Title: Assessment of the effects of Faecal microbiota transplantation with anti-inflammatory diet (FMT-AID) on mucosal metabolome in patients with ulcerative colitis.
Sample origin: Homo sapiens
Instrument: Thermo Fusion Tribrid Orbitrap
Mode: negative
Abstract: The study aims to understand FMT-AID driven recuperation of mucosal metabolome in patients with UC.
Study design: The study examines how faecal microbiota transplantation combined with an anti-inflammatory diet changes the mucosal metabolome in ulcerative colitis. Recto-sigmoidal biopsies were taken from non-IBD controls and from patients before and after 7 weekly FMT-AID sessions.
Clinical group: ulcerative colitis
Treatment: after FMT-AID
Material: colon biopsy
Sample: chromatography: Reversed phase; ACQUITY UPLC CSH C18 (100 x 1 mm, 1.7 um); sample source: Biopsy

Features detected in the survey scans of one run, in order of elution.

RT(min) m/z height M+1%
7.54 448.1470 1.4e4 -
7.56 226.9662 5.8e4 -
7.56 208.0617 5.5e4 -
7.56 203.0926 4.7e4 -
7.56 178.9779 4.1e4 -
7.56 294.9540 2.4e4 -
7.56 240.9109 1.0e4 -
7.56 149.0648 1.0e4 -
7.59 248.1044 5.1e4 -
7.59 986.0129 2.4e4 -
7.59 174.9516 1.6e4 -
7.59 340.2248 1.5e4 -
7.59 175.9688 1.5e4 -
7.59 279.0992 1.4e4 -
7.59 339.8785 1.1e4 -
7.59 127.0764 1.1e4 -
7.62 186.1136 2.2e5 -
7.62 194.9059 6.4e4 -
7.62 172.0979 3.9e4 -
7.62 130.9836 3.2e4 -
7.62 473.2261 3.2e4 -
7.62 300.1934 1.6e4 -
7.62 114.9898 1.4e4 -
7.62 329.8497 1.1e4 -
7.65 514.3005 6.7e4 -
7.65 436.1734 5.8e4 17
7.65 825.9512 4.9e4 98
7.65 214.0487 4.0e4 -
7.65 329.1248 2.1e4 -
7.65 115.9179 1.8e4 -
7.65 226.9964 1.5e4 -
7.68 174.0561 4.2e4 -
7.68 124.0073 1.7e4 -
7.68 241.1084 1.7e4 -
7.68 349.9072 1.1e4 -
7.68 126.0196 1.0e4 -
7.70 247.1190 8.6e4 -
7.70 145.9236 4.5e4 -
7.70 253.9191 2.4e4 -
7.70 261.1348 2.2e4 -
7.70 166.0145 1.3e4 -
7.70 357.2150 1.3e4 -
7.70 125.0244 1.0e4 -
7.73 209.0457 1.3e5 -
7.73 674.3745 4.9e4 -
7.73 275.1141 2.6e4 -
7.73 192.0668 1.2e4 -
7.73 196.0502 1.0e4 -
7.76 165.0557 1.1e5 -
7.76 359.1256 5.9e4 -
7.76 275.1043 2.9e4 -
7.76 174.0021 2.3e4 -
7.76 397.2464 1.9e4 -
7.76 227.1291 1.5e4 -
7.76 205.1083 1.0e4 -
7.79 616.3326 1.7e5 29
7.79 792.3400 5.6e4 97
7.79 243.1241 3.1e4 -
7.79 348.1936 2.3e4 -
7.79 358.1992 2.0e4 -
7.79 199.0071 1.4e4 -
7.79 342.2406 1.4e4 -
7.82 204.0667 8.7e4 -
7.82 391.1996 1.9e4 -
7.82 113.0608 1.6e4 -
7.82 211.0978 1.3e4 -
7.84 301.9536 3.8e4 -
7.84 363.9538 3.0e4 -
7.84 403.9076 2.2e4 -
7.84 413.9363 2.2e4 -
7.84 353.9248 1.7e4 -
7.84 272.9509 1.6e4 -
7.84 249.9972 1.1e4 -
7.84 90.9335 1.0e4 -
7.87 220.0304 5.3e4 -
7.87 206.0824 4.2e4 -
7.87 338.1728 3.2e4 -
7.87 276.1280 1.9e4 -
7.87 317.9478 1.7e4 -
7.87 222.9503 1.6e4 -
7.87 114.9898 1.5e4 -
7.87 209.0019 1.5e4 -
7.87 364.1885 1.2e4 -
7.90 144.0455 1.6e5 -
7.90 179.0350 1.6e5 -
7.90 735.3182 9.7e4 75
7.90 387.2257 6.6e4 -
7.90 139.0764 2.3e4 -
7.90 247.0227 2.1e4 -
7.90 135.0451 1.6e4 -
7.90 209.9192 1.3e4 -
7.90 284.0795 1.1e4 -
7.93 449.2051 1.9e5 -
7.93 247.0826 7.9e4 -
7.93 263.0517 5.8e4 -
7.93 157.0506 4.5e4 -
7.93 256.0048 4.3e4 -
7.93 111.0815 4.1e4 -
7.93 180.0303 2.0e4 -
7.93 347.1355 1.6e4 -
7.93 160.0404 1.2e4 -
7.96 138.0196 2.0e5 -
7.96 443.2885 1.5e5 -
7.96 265.1046 2.7e4 -
7.96 654.3483 2.2e4 -
7.96 115.9227 2.1e4 -
7.96 315.0704 1.1e4 -
7.96 332.0672 1.1e4 -
7.99 302.0342 7.2e4 -
7.99 287.0865 6.4e4 -
7.99 157.0870 4.9e4 -
7.99 217.1084 4.4e4 -
7.99 260.0675 4.3e4 -
7.99 338.0841 4.3e4 -
7.99 405.2250 3.6e4 -
7.99 238.0855 2.2e4 -
7.99 163.0401 2.2e4 -
7.99 306.0771 1.6e4 -
7.99 340.1885 1.5e4 -
7.99 255.1354 1.4e4 -
7.99 203.1062 1.1e4 -
8.02 189.0769 4.4e4 -
8.02 145.0506 2.5e4 -
8.02 173.4679 1.4e4 -
8.02 246.9922 1.0e4 -
8.05 826.9141 6.6e4 90
8.05 136.9645 1.5e4 -
8.05 245.1033 1.2e4 -
8.08 502.2528 4.4e4 -
8.08 274.1122 2.9e4 -
8.08 196.0252 1.9e4 -
8.08 207.9677 1.5e4 -
8.10 275.1042 8.7e4 14
8.10 168.0302 7.5e4 -
8.10 462.1925 2.7e4 -
8.10 229.1083 2.4e4 -
8.10 197.9633 1.8e4 -
8.10 145.9417 1.3e4 -
8.10 342.0602 1.1e4 -
8.13 514.3255 3.0e4 -
8.13 333.1561 2.7e4 -
8.13 487.3066 2.2e4 -
8.13 195.9059 1.0e4 -
8.13 232.9446 1.0e4 -
8.13 267.0728 1.0e4 -
8.16 227.0927 8.5e4 -
8.16 175.0975 6.8e4 -
8.16 717.3009 4.7e4 77
8.16 321.0708 3.5e4 -
8.16 336.0186 3.5e4 -
8.16 241.1084 3.1e4 -
8.16 269.1036 2.5e4 -
8.16 299.0889 1.2e4 -
8.19 304.0807 1.2e5 12
8.19 197.0819 6.0e4 -
8.19 245.1509 3.8e4 -
8.19 372.0681 2.1e4 -
8.19 177.0557 1.8e4 -
8.19 120.0124 1.5e4 -
8.19 294.0519 1.5e4 -
8.19 156.0302 1.0e4 -
8.22 127.0764 1.2e5 8
8.22 217.1083 1.0e5 -
8.22 146.9233 4.8e4 -
8.22 220.0981 3.1e4 -
8.22 257.1030 1.2e4 -
8.22 167.0350 1.1e4 -
8.25 333.1116 6.2e4 -
8.25 239.0539 3.9e4 -
8.25 208.0616 2.5e4 -
8.25 360.1308 1.9e4 -
8.25 256.0441 1.3e4 -
8.28 487.2419 9.0e4 -
8.28 317.1246 6.3e4 -
8.28 569.3679 6.0e4 -
8.28 828.4015 4.3e4 40
8.28 299.9947 2.9e4 -
8.28 361.1511 2.8e4 -
8.28 335.1096 2.5e4 -
8.28 270.9920 2.4e4 -
8.28 235.9955 2.3e4 -
8.28 198.0409 1.5e4 -
8.28 312.9930 1.4e4 -
8.28 122.9755 1.1e4 -
8.28 111.0087 1.1e4 -
8.31 297.1348 7.3e4 14
8.31 332.1543 1.5e4 -
8.31 137.0355 1.2e4 -
8.31 127.0400 1.1e4 -
8.34 403.2344 5.6e4 23
8.34 317.1148 2.8e4 -
8.34 322.1150 2.8e4 -
8.34 528.7118 2.4e4 52
8.34 389.1250 2.1e4 -
8.34 715.3358 2.0e4 -
8.34 221.0821 1.7e4 -
8.34 460.1769 1.3e4 -
8.34 222.9504 1.2e4 -
8.34 229.9162 1.1e4 -
8.37 364.1257 5.0e4 -
